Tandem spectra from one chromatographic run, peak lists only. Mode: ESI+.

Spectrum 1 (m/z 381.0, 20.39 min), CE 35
313.0	100.0
312.0	31.4

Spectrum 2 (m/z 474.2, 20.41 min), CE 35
456.0	100.0
437.9	40.7
208.1	33.9
411.7	28.4
414.4	26.5
207.0	23.9
458.1	22.5
455.2	21.1
368.3	20.4
308.1	18.7
249.8	18.2
457.3	16.3
345.3	15.8
465.1	13.4
334.2	13.2
225.9	13.1
179.2	9.3
225.2	9.0
459.9	8.1
189.0	7.8
428.5	7.5
180.3	7.3

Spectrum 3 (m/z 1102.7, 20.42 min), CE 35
666.2	100.0
665.2	65.5
1084.5	47.8
1044.4	32.2
485.3	25.4
486.3	20.1
648.4	18.9
647.3	18.7
893.3	11.2
892.5	9.7
339.2	9.3
515.3	9.0
608.3	8.8
971.3	8.5
505.2	8.4
340.2	6.5
504.2	6.5
633.4	6.4
989.4	6.3
1074.6	5.3
536.4	5.2
599.1	4.8

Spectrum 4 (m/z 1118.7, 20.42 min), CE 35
1004.0	100.0
430.6	64.3
794.4	35.3
1020.2	30.0

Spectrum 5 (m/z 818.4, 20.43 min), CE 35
786.4	100.0
736.3	83.9
680.0	69.6
777.8	56.7
787.0	56.2
801.1	35.4
737.0	35.3
666.1	27.4
778.4	18.9
744.2	14.9
722.3	12.4
723.1	11.7
571.3	10.7
744.9	10.6
472.2	10.4
808.4	8.0
764.5	7.7
727.7	7.4
671.2	7.1
687.7	6.0
698.8	5.9
308.1	5.6

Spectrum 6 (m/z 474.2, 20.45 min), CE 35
455.6	100.0
207.1	63.9
208.2	61.8
411.9	46.4
456.4	46.3
414.3	45.1
249.1	29.2
308.0	19.0
464.7	17.6
345.0	17.3
466.2	13.1
368.0	12.5
420.3	11.9
382.6	10.2
189.3	8.0
250.1	7.5
392.4	7.5
406.1	7.3
438.2	6.5
231.3	6.1
415.3	6.0
371.4	5.8

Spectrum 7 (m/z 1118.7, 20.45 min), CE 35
878.3	100.0
768.5	67.2
788.5	64.0
950.7	50.0
827.5	41.8
953.9	35.1
1100.4	29.9
610.4	27.1
1101.0	20.3

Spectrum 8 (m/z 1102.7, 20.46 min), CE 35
666.4	100.0
665.3	98.0
1084.5	62.1
1044.5	44.6
647.3	35.9
486.3	28.7
648.3	26.6
892.3	23.2
485.2	16.2
607.1	13.1
893.3	11.0
608.3	10.4
971.5	9.5
487.2	8.7
536.2	7.3
340.2	7.1
339.2	6.6
514.6	5.8
1043.8	5.6
746.7	5.2
505.4	5.1
632.4	4.9

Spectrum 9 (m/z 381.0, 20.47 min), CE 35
313.0	100.0
312.0	30.7

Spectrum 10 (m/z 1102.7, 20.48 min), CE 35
666.4	100.0
665.2	82.6
1084.6	54.0
648.4	33.5
1044.3	31.5
647.5	26.4
486.2	20.1
485.3	15.8
892.4	14.2
989.4	14.1
487.1	10.0
893.5	9.5
971.4	8.5
607.3	8.5
339.3	7.8
608.2	7.5
514.7	4.9
340.4	4.4
504.4	4.3
599.4	3.7
860.5	3.5
1074.4	3.4

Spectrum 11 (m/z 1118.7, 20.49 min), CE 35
860.9	100.0
955.6	94.4
787.1	75.2
1030.2	30.8
1074.8	19.9

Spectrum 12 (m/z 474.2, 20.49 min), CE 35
414.4	100.0
456.2	39.3
345.2	38.6
208.2	28.6
368.4	27.2
412.6	18.1
207.2	13.7
241.9	10.6
451.2	10.1
464.8	10.0
458.5	9.8
308.3	9.6
312.2	8.2
429.4	8.2
411.7	8.1
289.0	7.4
406.3	6.2
377.3	5.6
433.3	5.3
457.1	4.7
310.2	4.7
231.0	4.4

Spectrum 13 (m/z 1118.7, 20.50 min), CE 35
1085.3	100.0
1081.1	72.2
647.4	50.1
959.4	39.2
1082.4	29.7
989.6	27.9
1086.2	20.3
797.5	19.2
938.5	11.9
1059.4	11.3

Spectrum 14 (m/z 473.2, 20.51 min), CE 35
454.9	100.0
207.2	74.5
425.6	69.9
424.8	41.6
455.6	28.3
464.9	25.2
408.7	22.8
247.3	21.8
245.3	20.6
436.8	19.4
413.2	18.0
453.8	18.0
391.5	17.6
344.1	16.8
231.0	16.4
383.0	16.0
283.3	12.1
371.2	11.7
267.2	10.6
427.8	10.6
419.3	10.0
452.0	9.6

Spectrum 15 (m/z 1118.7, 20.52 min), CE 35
1088.5	100.0
1098.8	60.6
952.6	33.8
987.6	30.9

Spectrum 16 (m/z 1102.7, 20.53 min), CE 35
666.4	100.0
665.2	66.7
1084.6	32.9
1044.4	26.4
486.4	21.0
648.3	19.2
647.2	19.1
485.5	15.9
893.3	8.3
607.3	7.3
608.3	6.8
989.6	6.7
971.6	6.2
835.5	6.0
892.6	5.0
746.4	4.2
834.5	3.9
339.3	3.8
504.3	3.3
487.4	3.2
1074.5	2.9
860.4	2.8

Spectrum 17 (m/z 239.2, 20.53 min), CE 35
133.2	100.0
230.0	77.9
221.2	75.1
203.2	48.3
177.2	39.7
145.3	37.0
197.9	34.4
183.1	31.8
89.1	29.4
223.1	26.7
213.0	24.0
174.8	21.4
167.3	17.7
179.0	17.7
193.0	17.2
219.3	14.9
201.2	13.8
105.3	13.6
215.8	13.3
195.3	12.3
131.3	11.9
157.2	10.8

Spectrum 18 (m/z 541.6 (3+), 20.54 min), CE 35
736.8	100.0
491.6	12.5
509.9	9.3
526.1	4.4
680.5	2.3
525.4	2.2
498.3	2.1

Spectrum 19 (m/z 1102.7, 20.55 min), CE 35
666.3	100.0
665.2	66.9
1084.6	46.1
648.3	25.7
1044.5	21.5
485.3	19.1
486.3	17.2
647.4	13.7
989.5	13.2
608.2	12.5
892.3	11.1
893.3	8.6
505.4	7.9
339.1	7.0
1074.4	6.6
607.3	6.2
1043.7	5.7
746.2	5.1
536.3	4.9
971.5	4.5
391.1	4.4
487.2	3.9

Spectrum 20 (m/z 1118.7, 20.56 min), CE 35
1030.9	100.0
327.1	40.7
1003.2	35.9
1013.4	23.8
518.4	21.6
1100.2	16.1

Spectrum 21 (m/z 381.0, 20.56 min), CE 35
313.0	100.0
312.1	36.7

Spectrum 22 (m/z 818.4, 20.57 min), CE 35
786.6	100.0
736.7	54.4
680.0	51.0
777.8	40.4
778.4	20.4
744.2	19.9
801.4	12.6
665.8	12.0
722.9	11.9
472.2	10.5
727.8	9.5
736.0	8.1
800.7	7.7
745.0	6.1
666.5	5.1
687.8	5.1
571.3	4.9
808.4	4.7
764.2	4.5
415.3	4.0
455.2	3.4
673.8	3.4

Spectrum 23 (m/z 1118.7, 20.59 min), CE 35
869.0	100.0
1000.4	83.4
930.3	41.6

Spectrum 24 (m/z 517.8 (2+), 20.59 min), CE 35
473.1	100.0
500.1	64.6
294.2	47.2
508.4	37.8
499.2	34.7
690.4	26.9
406.4	25.5
487.3	25.3
480.3	23.9
871.3	23.7
329.3	23.6
509.0	22.7
338.2	22.1
427.5	22.1
469.1	21.2
394.4	20.7
341.1	19.3
307.9	18.8
363.1	17.1
162.4	16.7
549.0	15.2
327.3	13.9

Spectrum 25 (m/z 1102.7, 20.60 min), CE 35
666.4	100.0
665.2	64.5
1084.6	47.1
1044.2	29.7
486.3	24.3
648.4	19.7
647.3	19.4
485.4	15.4
339.2	9.1
892.9	9.0
607.3	8.1
633.3	6.0
989.3	5.8
608.0	5.6
504.5	5.6
599.2	5.5
637.8	5.3
971.4	4.7
891.5	4.6
487.2	3.9
746.4	3.4
1074.5	3.4

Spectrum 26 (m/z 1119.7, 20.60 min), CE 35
1074.3	100.0
780.1	47.4
1087.4	45.2
738.1	43.4
945.7	35.8
823.2	18.2

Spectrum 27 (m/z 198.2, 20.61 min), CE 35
97.1	100.0
83.0	85.9
121.0	66.6
107.1	62.5
69.0	53.5
81.0	44.7
111.1	41.7
93.2	36.6
95.1	34.6
100.2	32.3
180.2	29.5
125.2	28.1
128.2	27.3
114.2	22.3
86.1	21.5
156.3	17.1
135.1	16.8
124.3	16.4
163.2	15.2
71.1	14.6
142.2	12.8
139.1	12.4

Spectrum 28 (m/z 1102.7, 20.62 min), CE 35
666.2	100.0
665.3	86.7
1084.6	45.0
647.4	28.5
648.4	25.4
1044.3	25.4
486.4	24.6
485.4	18.6
892.6	12.6
971.4	10.7
608.3	10.3
891.9	9.2
487.2	7.4
1074.3	6.2
339.2	5.6
746.3	5.4
607.4	5.3
893.4	4.5
989.5	4.1
505.4	3.9
514.1	3.8
638.2	3.6

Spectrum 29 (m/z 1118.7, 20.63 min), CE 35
682.3	100.0
776.6	38.5
1100.5	36.7
956.4	30.6
1060.6	22.0
670.1	20.3
970.1	18.6

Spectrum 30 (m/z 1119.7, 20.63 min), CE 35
922.3	100.0
892.7	30.6

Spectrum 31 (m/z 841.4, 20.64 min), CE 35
679.1	100.0
684.2	60.1
809.3	38.8
647.3	34.2
805.3	29.9
823.1	26.8
643.1	25.3
791.3	25.1
652.3	21.3
522.3	14.1
773.2	12.6
661.3	8.4
626.4	7.7
666.2	7.3
755.2	6.1
464.2	6.1
787.2	4.3
508.0	3.5
357.3	3.4
603.3	3.2
461.4	2.8
490.2	2.7

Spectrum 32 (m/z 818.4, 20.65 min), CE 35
786.6	100.0
679.9	51.5
736.3	47.2
777.8	40.3
737.0	21.9
744.4	18.0
801.1	17.4
665.8	11.7
722.4	11.0
472.2	10.9
778.6	8.7
571.3	7.4
808.4	6.7
642.4	6.7
666.5	5.5
795.8	5.1
687.8	5.0
727.5	4.3
728.5	4.2
308.1	4.0
554.3	4.0
763.9	3.9

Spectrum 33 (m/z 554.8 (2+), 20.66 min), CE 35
691.7	100.0
548.3	78.8
542.7	63.7
633.1	49.6
538.2	43.8
468.4	35.6
690.8	33.7
623.3	31.5
428.1	26.9
498.8	24.8
469.0	24.4
703.0	23.2
535.2	21.9
575.8	21.0
639.0	20.9
678.7	20.0
533.4	19.7
576.4	18.9
539.8	17.6
407.3	17.3
529.7	17.2
393.2	16.5

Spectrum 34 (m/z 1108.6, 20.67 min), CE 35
1048.4	100.0
1030.4	10.1
1090.6	8.8
1001.5	2.7

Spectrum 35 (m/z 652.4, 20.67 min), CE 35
592.3	100.0
574.4	10.5
634.3	8.3
545.3	5.6

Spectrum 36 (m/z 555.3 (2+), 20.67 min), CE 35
538.4	100.0
633.7	69.4
511.0	64.6
452.3	58.7
543.4	53.4
394.6	41.9
535.5	38.8
531.4	34.1
473.6	32.4
537.2	28.8
609.8	26.7
678.2	22.7
482.5	21.0
407.1	20.6
692.5	20.5
399.5	19.9
833.2	19.3
585.0	18.6
823.0	18.2
343.2	17.8
529.3	16.7
462.0	15.8

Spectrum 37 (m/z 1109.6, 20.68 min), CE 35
1049.5	100.0
1048.6	22.7
1031.4	11.2
1091.5	10.0
1002.5	2.6

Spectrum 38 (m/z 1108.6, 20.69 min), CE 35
1048.5	100.0
1030.4	8.7
1090.5	7.0
1001.4	2.8

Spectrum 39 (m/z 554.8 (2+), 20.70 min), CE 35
691.1	100.0
633.1	92.3
548.1	73.8
534.2	73.0
538.5	65.0
533.0	61.9
542.4	61.0
511.3	57.8
610.8	54.2
725.7	54.2
677.0	52.5
692.1	47.8
520.5	46.3
482.2	45.0
576.0	44.3
634.1	43.7
427.1	42.1
522.9	40.3
733.5	35.0
474.4	30.3
423.2	29.7
702.7	29.0

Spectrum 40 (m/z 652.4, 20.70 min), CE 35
592.4	100.0
574.4	11.3
634.4	7.0
545.3	6.6

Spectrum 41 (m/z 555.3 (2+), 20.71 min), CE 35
538.2	100.0
636.3	61.9
531.2	28.5
536.9	27.5
393.2	25.9
474.6	24.0
458.3	21.9
407.3	20.1
539.1	19.7
735.6	18.9
467.6	17.1
515.2	16.1
463.2	13.6
534.0	12.3
411.2	12.0
457.1	11.7
603.8	11.5
543.4	11.1
473.9	10.9
484.9	10.6
529.3	10.5
364.2	10.4

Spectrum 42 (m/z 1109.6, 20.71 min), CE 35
1049.4	100.0
1048.7	12.1
1091.5	9.4
1031.7	7.9
1031.1	3.2

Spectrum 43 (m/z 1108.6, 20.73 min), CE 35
1048.4	100.0
1030.5	10.4
1090.5	9.7
1001.3	2.5

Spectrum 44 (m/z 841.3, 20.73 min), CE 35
684.1	100.0
679.1	89.4
809.1	75.7
823.1	57.1
791.2	51.8
647.2	47.0
805.2	36.8
643.1	35.5
652.2	27.6
522.1	25.2
773.2	15.2
626.2	14.8
666.3	10.6
787.2	8.7
490.3	8.5
464.2	6.8
755.1	6.8
670.1	6.4
611.2	5.7
629.3	5.4
508.1	4.9
634.1	4.5

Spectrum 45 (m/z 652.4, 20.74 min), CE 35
592.4	100.0
574.3	12.0
634.4	8.6
545.2	6.7

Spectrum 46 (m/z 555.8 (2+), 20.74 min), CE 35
538.3	100.0
537.0	82.7
532.1	31.9
636.5	31.8
407.5	29.2
393.2	28.8
474.5	23.0
1064.4	21.7
533.7	18.8
544.6	18.6
468.3	18.4
540.2	18.3
239.7	17.4
289.2	16.8
701.9	16.6
540.9	15.3
425.2	14.2
704.4	14.2
769.5	13.8
365.2	13.4
310.5	13.3
539.3	13.0

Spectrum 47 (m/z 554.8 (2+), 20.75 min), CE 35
691.4	100.0
677.2	47.0
548.3	35.5
678.7	30.6
633.1	30.0
576.1	24.6
534.4	23.7
529.9	23.1
474.3	22.0
748.0	19.5
532.7	19.4
536.4	19.4
633.9	19.3
577.3	19.1
521.2	18.6
623.1	16.1
449.3	16.1
528.6	15.8
498.7	15.8
543.0	15.6
539.2	15.4
537.1	15.2

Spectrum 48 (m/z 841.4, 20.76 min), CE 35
823.3	100.0
684.2	95.4
809.3	81.3
679.2	72.5
791.4	64.6
805.3	58.3
652.2	35.6
773.2	31.5
643.2	26.8
647.3	26.3
626.3	22.2
755.3	17.9
790.7	17.6
787.1	16.8
666.1	14.5
522.2	9.7
634.2	9.3
608.3	5.7
661.1	5.4
747.3	4.8
611.1	4.4
781.2	3.6

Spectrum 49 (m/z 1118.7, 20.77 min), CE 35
1100.4	100.0
553.4	64.2
903.4	55.2
1075.1	50.0
741.0	28.2

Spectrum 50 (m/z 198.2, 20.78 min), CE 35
83.2	100.0
97.1	87.8
107.2	76.6
95.1	65.7
81.1	61.8
69.2	57.7
121.1	53.2
93.2	48.1
111.1	36.2
100.1	31.8
114.2	30.2
128.1	24.2
79.1	23.1
180.2	21.9
86.1	21.9
125.0	17.5
163.2	16.5
109.2	16.1
71.0	15.7
85.2	14.6
72.1	13.8
67.1	13.7

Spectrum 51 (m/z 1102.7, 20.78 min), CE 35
666.3	100.0
665.3	76.8
1084.6	46.0
648.4	32.3
1044.5	29.9
647.3	21.0
486.3	16.3
485.3	15.8
892.4	13.0
607.3	10.7
971.4	9.9
339.3	9.7
608.4	8.2
893.3	7.8
874.5	6.2
391.1	4.9
835.4	4.6
876.4	4.5
745.7	4.4
505.2	3.9
1074.4	3.8
633.3	3.7

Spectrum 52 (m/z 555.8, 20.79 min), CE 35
538.3	100.0
537.1	89.6
506.3	20.8
539.4	20.0
527.5	19.2
530.6	19.0
542.7	19.0
533.8	17.4
519.1	15.9
344.5	15.3
351.0	13.6
488.1	13.2
375.1	13.0
459.2	12.9
393.5	12.6
379.3	12.4
418.8	11.7
482.3	11.6
491.5	11.4
397.3	10.9
434.8	10.5
399.3	10.2

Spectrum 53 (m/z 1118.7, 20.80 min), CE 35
1100.7	100.0
618.5	54.1
624.2	43.3
1099.0	23.1
1061.0	15.1
574.7	10.7
956.5	9.7

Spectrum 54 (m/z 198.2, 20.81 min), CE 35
83.1	100.0
97.2	84.6
107.1	69.3
121.2	59.6
81.1	58.2
95.2	48.5
93.2	47.9
111.1	41.0
69.1	35.9
100.1	35.4
114.1	33.3
128.1	26.3
125.2	23.2
180.1	23.2
72.1	22.7
79.1	22.6
135.1	16.1
67.1	15.3
163.1	14.5
110.1	14.1
86.1	13.9
71.1	13.6

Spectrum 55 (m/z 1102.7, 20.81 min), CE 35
666.3	100.0
665.3	62.7
1084.6	36.9
648.4	24.0
1044.4	20.4
647.3	16.4
485.3	13.9
486.4	13.8
892.3	10.6
608.3	10.1
339.1	9.5
607.3	8.4
971.6	7.5
970.9	5.9
599.5	5.5
834.4	5.3
487.3	5.1
893.6	4.3
391.5	4.1
514.3	4.0
632.4	3.8
746.1	3.8

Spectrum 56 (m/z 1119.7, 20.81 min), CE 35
987.4	100.0
437.2	49.7
668.7	28.3

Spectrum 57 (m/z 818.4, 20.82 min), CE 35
786.6	100.0
736.5	71.6
777.9	46.7
679.8	33.3
666.0	28.3
680.4	20.6
722.7	18.2
801.5	10.6
778.6	10.0
727.6	9.5
744.3	9.5
800.7	9.4
687.7	6.3
688.4	6.3
745.1	6.2
571.3	5.9
808.4	5.5
472.2	4.8
308.2	4.5
455.1	3.7
780.5	3.6
674.0	3.6

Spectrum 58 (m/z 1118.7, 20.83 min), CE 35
1086.5	100.0
939.6	92.4
681.4	20.2

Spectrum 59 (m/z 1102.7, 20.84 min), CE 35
666.3	100.0
665.3	60.7
1084.5	44.9
648.2	33.2
1044.4	32.7
486.3	21.3
647.3	15.7
485.4	13.7
892.5	10.7
608.4	9.3
893.4	8.0
504.2	5.9
746.2	5.4
971.5	5.3
339.2	5.2
514.2	5.2
1043.7	4.6
989.5	4.3
1074.4	4.3
607.3	4.2
834.3	3.9
875.4	3.7

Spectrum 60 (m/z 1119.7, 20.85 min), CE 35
1087.2	100.0
1101.7	80.8
1020.9	59.1
433.2	39.5
1075.7	35.4
564.3	34.0
1074.4	31.4
920.5	22.2

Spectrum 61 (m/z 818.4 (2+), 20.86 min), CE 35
786.5	100.0
736.4	64.8
680.0	59.2
1164.5	37.4
777.8	37.3
1165.6	20.4
801.1	18.6
778.4	16.9
665.8	15.4
1221.5	12.5
1065.5	12.4
722.7	9.2
744.9	9.1
994.5	8.2
687.8	8.0
1222.6	7.9
1358.6	7.6
744.2	7.5
472.2	7.3
1066.3	6.9
727.8	6.2
808.4	5.8

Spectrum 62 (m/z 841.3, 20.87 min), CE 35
823.1	100.0
791.2	99.4
809.1	77.6
684.1	47.3
773.2	36.8
652.2	28.2
755.2	20.4
666.3	18.0
805.2	18.0
647.2	16.5
787.2	14.9
679.2	12.1
626.2	10.2
608.2	8.2
634.3	7.9
629.3	4.7
670.1	4.2
765.2	3.8
747.2	3.5
737.2	3.1
464.3	2.9
590.3	2.9

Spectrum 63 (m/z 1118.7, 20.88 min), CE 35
986.8	100.0
890.0	93.6
1099.9	87.9
1046.8	58.9
987.4	36.9
1059.2	32.5
989.1	29.5
1086.3	23.2
1060.6	20.1

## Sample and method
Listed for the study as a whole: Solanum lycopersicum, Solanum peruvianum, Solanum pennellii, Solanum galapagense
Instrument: LTQ-FT (Thermo Fisher Scientific)
This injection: cultivar: Furikoma; tissue: fruit; organism: Solanum lycopersicum
Data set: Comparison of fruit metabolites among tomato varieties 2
